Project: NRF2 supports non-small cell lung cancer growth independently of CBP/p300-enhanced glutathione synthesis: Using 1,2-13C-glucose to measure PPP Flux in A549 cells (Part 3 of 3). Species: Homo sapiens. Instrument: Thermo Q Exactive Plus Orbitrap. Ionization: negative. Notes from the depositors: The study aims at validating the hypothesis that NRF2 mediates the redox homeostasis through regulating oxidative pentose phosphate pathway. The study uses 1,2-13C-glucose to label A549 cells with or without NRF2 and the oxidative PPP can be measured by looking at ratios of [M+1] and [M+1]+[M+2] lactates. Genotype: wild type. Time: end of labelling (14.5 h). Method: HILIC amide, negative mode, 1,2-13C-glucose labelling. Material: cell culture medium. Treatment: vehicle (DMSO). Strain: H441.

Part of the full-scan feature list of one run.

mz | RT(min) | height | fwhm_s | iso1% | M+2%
347.043 | 3.90 | 9.9e4 | 4 | - | -
216.899 | 3.90 | 8.5e4 | 4 | - | -
131.034 | 3.90 | 6.9e5 | 3 | - | -
201.042 | 3.90 | 2.2e5 | 8 | - | -
140.961 | 3.90 | 1.9e5 | 3 | - | -
248.846 | 3.90 | 1.8e5 | 3 | - | -
303.013 | 3.90 | 9.4e4 | 5 | - | -
89.042 | 3.90 | 8.7e4 | 3 | - | -
435.084 | 3.91 | 4.5e5 | 5 | - | -
99.924 | 3.91 | 3.3e5 | 7 | - | -
121.039 | 3.91 | 2.4e5 | 4 | - | -
217.037 | 3.91 | 2.4e5 | 4 | - | -
241.050 | 3.91 | 1.9e5 | 5 | - | -
116.923 | 3.91 | 1.6e5 | 2 | - | -
137.026 | 3.91 | 1.0e5 | 5 | - | -
135.029 | 3.91 | 9.9e4 | 5 | - | -
279.000 | 3.91 | 8.3e4 | 4 | - | -
223.539 | 3.91 | 5.4e5 | 10 | - | -
314.930 | 3.91 | 4.2e5 | 30 | - | -
141.010 | 3.91 | 1.7e5 | 2 | - | -
387.026 | 3.91 | 1.3e5 | 9 | - | -
201.905 | 3.91 | 8.5e4 | 4 | - | -
116.933 | 3.92 | 2.8e5 | 2 | - | -
351.860 | 3.92 | 8.4e4 | 20 | - | -
208.032 | 3.92 | 4.0e5 | 4 | 24 | -
125.899 | 3.92 | 1.7e5 | 5 | - | -
170.043 | 3.92 | 1.1e5 | 5 | - | -
137.026 | 3.92 | 9.5e4 | 1 | - | -
284.056 | 3.92 | 8.3e4 | 4 | - | -
192.883 | 3.93 | 1.2e5 | 2 | - | -
388.088 | 3.93 | 9.3e4 | 8 | - | -
118.926 | 3.93 | 6.4e5 | 2 | - | -
179.047 | 3.93 | 2.0e5 | 3 | - | -
249.100 | 3.93 | 1.7e5 | 6 | - | -
436.087 | 3.93 | 1.3e5 | 7 | - | -
269.212 | 3.93 | 9.4e4 | 5 | - | -
103.002 | 3.93 | 6.6e5 | 18 | - | -
62.003 | 3.93 | 2.0e5 | 3 | - | -
274.880 | 3.93 | 2.0e5 | 18 | - | -
391.908 | 3.93 | 1.2e5 | 12 | - | -
119.946 | 3.93 | 1.1e5 | 9 | - | -
116.933 | 3.94 | 3.6e5 | 1 | - | -
310.902 | 3.94 | 2.0e5 | 11 | - | -
117.931 | 3.94 | 8.4e4 | 3 | - | -
143.914 | 3.94 | 1.7e5 | 7 | - | -
109.039 | 3.95 | 9.5e4 | 23 | - | -
203.055 | 3.95 | 9.3e4 | 10 | - | -
174.040 | 3.95 | 8.5e4 | 3 | - | -
94.979 | 3.95 | 1.0e6 | 71 | - | -
141.010 | 3.95 | 1.6e5 | 5 | - | -
357.061 | 3.95 | 1.0e5 | 5 | - | -
122.032 | 3.95 | 8.8e4 | 6 | - | -
141.070 | 3.96 | 1.8e5 | 6 | - | -
132.922 | 3.96 | 6.4e5 | 31 | - | -
138.969 | 3.96 | 5.6e5 | 2 | - | -
125.899 | 3.96 | 1.9e5 | 7 | - | -
333.562 | 3.96 | 1.8e5 | 8 | - | -
404.105 | 3.96 | 9.7e4 | 3 | - | -
449.062 | 3.97 | 1.7e5 | 4 | - | -
367.049 | 3.97 | 1.1e5 | 3 | - | -
130.050 | 3.97 | 1.7e5 | 8 | - | -
273.891 | 3.97 | 9.3e4 | 33 | - | -
373.083 | 3.97 | 8.7e4 | 10 | - | -
310.036 | 3.98 | 8.6e5 | 28 | - | -
157.005 | 3.98 | 1.9e5 | 26 | - | -
366.548 | 3.98 | 1.3e5 | 6 | - | -
248.956 | 3.98 | 9.1e4 | 21 | - | -
370.868 | 3.98 | 8.3e4 | 11 | - | -
156.997 | 3.98 | 6.3e5 | 25 | - | -
196.902 | 3.98 | 3.5e5 | 30 | - | -
209.040 | 3.98 | 3.1e5 | 12 | - | -
217.011 | 3.98 | 2.1e5 | 2 | - | -
147.029 | 3.98 | 1.4e5 | 4 | - | -
174.954 | 3.99 | 5.5e5 | 23 | - | -
365.054 | 3.99 | 2.1e5 | 7 | 85 | -
116.886 | 3.99 | 1.8e5 | 3 | - | -
174.933 | 3.99 | 1.7e5 | 14 | - | -
116.923 | 3.99 | 1.5e5 | 6 | - | -
270.889 | 3.99 | 1.1e5 | 13 | - | -
375.098 | 3.99 | 8.9e4 | 12 | - | -
356.058 | 4.00 | 9.2e5 | 8 | - | -
327.063 | 4.00 | 8.9e5 | 7 | - | -
96.975 | 4.00 | 8.0e5 | 17 | - | -
217.011 | 4.00 | 1.9e5 | 5 | - | -
248.847 | 4.00 | 1.6e5 | 7 | - | -
315.928 | 4.00 | 1.6e5 | 8 | - | -
463.012 | 4.00 | 1.5e5 | 9 | - | -
292.891 | 4.00 | 1.4e5 | 12 | - | -
209.542 | 4.00 | 1.2e5 | 9 | - | -
283.028 | 4.00 | 8.4e4 | 13 | - | -
227.004 | 4.00 | 1.7e5 | 24 | - | -
311.039 | 4.00 | 1.6e5 | 26 | - | -
119.024 | 4.00 | 1.0e5 | 8 | - | -
216.992 | 4.00 | 9.4e4 | 17 | - | -
347.043 | 4.00 | 9.3e4 | 7 | - | -
176.948 | 4.00 | 8.8e4 | 7 | - | -
292.946 | 4.01 | 2.9e5 | 22 | - | -
99.924 | 4.01 | 2.6e5 | 2 | - | -
254.961 | 4.01 | 1.1e5 | 12 | - | -
234.921 | 4.01 | 1.0e5 | 7 | - | -
381.009 | 4.01 | 2.6e5 | 10 | - | -
116.923 | 4.01 | 1.5e5 | 6 | - | -
160.024 | 4.01 | 8.4e4 | 6 | - | -
209.934 | 4.01 | 1.1e5 | 8 | - | -
392.907 | 4.01 | 8.6e4 | 11 | - | -
116.968 | 4.02 | 1.9e5 | 3 | - | -
141.070 | 4.02 | 1.7e5 | 3 | - | -
328.065 | 4.02 | 1.5e5 | 7 | - | -
118.926 | 4.02 | 6.5e5 | 1 | - | -
98.971 | 4.02 | 3.9e5 | 12 | - | -
192.911 | 4.03 | 5.4e5 | 29 | - | -
116.933 | 4.03 | 3.1e5 | 2 | - | -
125.899 | 4.03 | 2.3e5 | 4 | - | -
169.876 | 4.03 | 3.1e5 | 2 | - | -
286.912 | 4.03 | 1.9e5 | 12 | - | -
255.196 | 4.03 | 9.3e4 | 18 | - | -
95.980 | 4.04 | 1.0e5 | 8 | - | -
165.050 | 4.04 | 9.2e4 | 4 | - | -
217.106 | 4.04 | 8.5e4 | 7 | - | -
99.924 | 4.04 | 2.6e5 | 6 | - | -
116.887 | 4.05 | 1.8e5 | 3 | - | -
234.975 | 4.05 | 1.3e5 | 23 | - | -
125.899 | 4.05 | 1.9e5 | 4 | - | -
328.071 | 4.06 | 9.9e4 | 2 | - | -
174.961 | 4.06 | 1.4e5 | 12 | - | -
102.055 | 4.06 | 8.3e4 | 7 | - | -
146.045 | 4.07 | 7.0e5 | 3 | - | -
116.933 | 4.07 | 3.9e5 | 9 | - | -
141.070 | 4.07 | 1.6e5 | 3 | - | -
249.100 | 4.07 | 1.6e5 | 3 | - | -
141.010 | 4.07 | 1.5e5 | 9 | - | -
277.713 | 4.07 | 1.3e5 | 2 | - | -
417.574 | 4.07 | 1.1e5 | 4 | - | -
74.023 | 4.08 | 1.5e5 | 6 | - | -
151.062 | 4.08 | 4.3e5 | 7 | - | -
197.993 | 4.08 | 1.9e5 | 16 | - | -
256.961 | 4.08 | 1.9e5 | 12 | - | -
396.983 | 4.08 | 1.1e5 | 9 | - | -
342.567 | 4.09 | 5.4e5 | 7 | 45 | -
198.990 | 4.09 | 1.3e5 | 19 | - | -
148.051 | 4.09 | 1.0e5 | 5 | - | -
371.570 | 4.10 | 1.8e5 | 4 | - | -
135.029 | 4.10 | 9.8e4 | 5 | - | -
314.980 | 4.10 | 3.4e5 | 4 | - | -
217.011 | 4.10 | 1.7e5 | 3 | - | -
140.962 | 4.10 | 1.6e5 | 3 | - | -
248.846 | 4.10 | 1.5e5 | 3 | - | -
311.295 | 4.10 | 1.0e5 | 29 | - | -
295.085 | 4.10 | 9.6e4 | 25 | - | -
112.998 | 4.10 | 8.5e4 | 10 | - | -
61.001 | 4.10 | 8.3e4 | 8 | - | -
142.974 | 4.10 | 5.5e5 | 3 | - | -
162.939 | 4.10 | 5.3e5 | 3 | - | -
118.050 | 4.10 | 3.4e5 | 4 | - | -
238.994 | 4.10 | 1.8e5 | 3 | - | -
137.034 | 4.10 | 1.4e5 | 7 | - | -
424.090 | 4.10 | 1.4e5 | 5 | - | -
320.997 | 4.10 | 8.8e4 | 5 | - | -
163.024 | 4.10 | 8.7e4 | 12 | - | -
134.046 | 4.11 | 6.7e5 | 62 | - | -
72.992 | 4.11 | 3.6e5 | 20 | - | -
127.050 | 4.11 | 1.2e5 | 5 | - | -
101.980 | 4.11 | 9.2e4 | 5 | - | -
423.588 | 4.12 | 2.4e5 | 6 | - | -
257.015 | 4.12 | 2.2e5 | 17 | - | -
193.035 | 4.12 | 8.5e4 | 11 | - | -
125.899 | 4.12 | 2.5e5 | 5 | - | -
375.027 | 4.12 | 1.2e5 | 4 | - | -
145.061 | 4.13 | 1.3e6 | 4 | 8 | -
230.039 | 4.13 | 1.0e5 | 4 | - | -
95.980 | 4.13 | 9.2e4 | 4 | - | -
217.011 | 4.14 | 1.7e5 | 1 | - | -
370.402 | 4.14 | 1.4e5 | 4 | - | -
410.093 | 4.14 | 9.3e4 | 6 | - | -
99.924 | 4.14 | 2.3e5 | 3 | - | -
61.972 | 4.14 | 1.7e5 | 2 | - | -
140.963 | 4.14 | 1.3e5 | 2 | - | -
116.922 | 4.14 | 1.2e5 | 3 | - | -
227.064 | 4.14 | 1.0e5 | 5 | - | -
118.926 | 4.15 | 5.3e5 | 2 | - | -
136.990 | 4.15 | 3.9e5 | 41 | - | -
141.010 | 4.15 | 1.5e5 | 4 | - | -
232.979 | 4.15 | 1.2e6 | 42 | - | -
141.070 | 4.15 | 1.5e5 | 5 | - | -
116.968 | 4.15 | 1.5e5 | 5 | - | -
249.100 | 4.15 | 1.4e5 | 5 | - | -
154.994 | 4.16 | 1.0e5 | 3 | - | -
217.011 | 4.16 | 1.6e5 | 3 | - | -
116.923 | 4.16 | 1.4e5 | 2 | - | -
178.983 | 4.16 | 1.0e5 | 13 | - | -
402.578 | 4.16 | 1.0e5 | 6 | 62 | -
357.553 | 4.16 | 9.8e4 | 4 | - | -
556.107 | 4.16 | 9.0e4 | 2 | - | -
222.366 | 4.17 | 1.4e5 | 5 | - | -
303.013 | 4.17 | 9.2e4 | 9 | - | -
346.260 | 4.17 | 9.2e4 | 26 | - | -
60.019 | 4.17 | 2.5e5 | 2 | - | -
187.024 | 4.17 | 9.6e4 | 6 | - | -
173.957 | 4.18 | 7.3e5 | 42 | - | -
125.899 | 4.18 | 2.3e5 | 2 | - | -
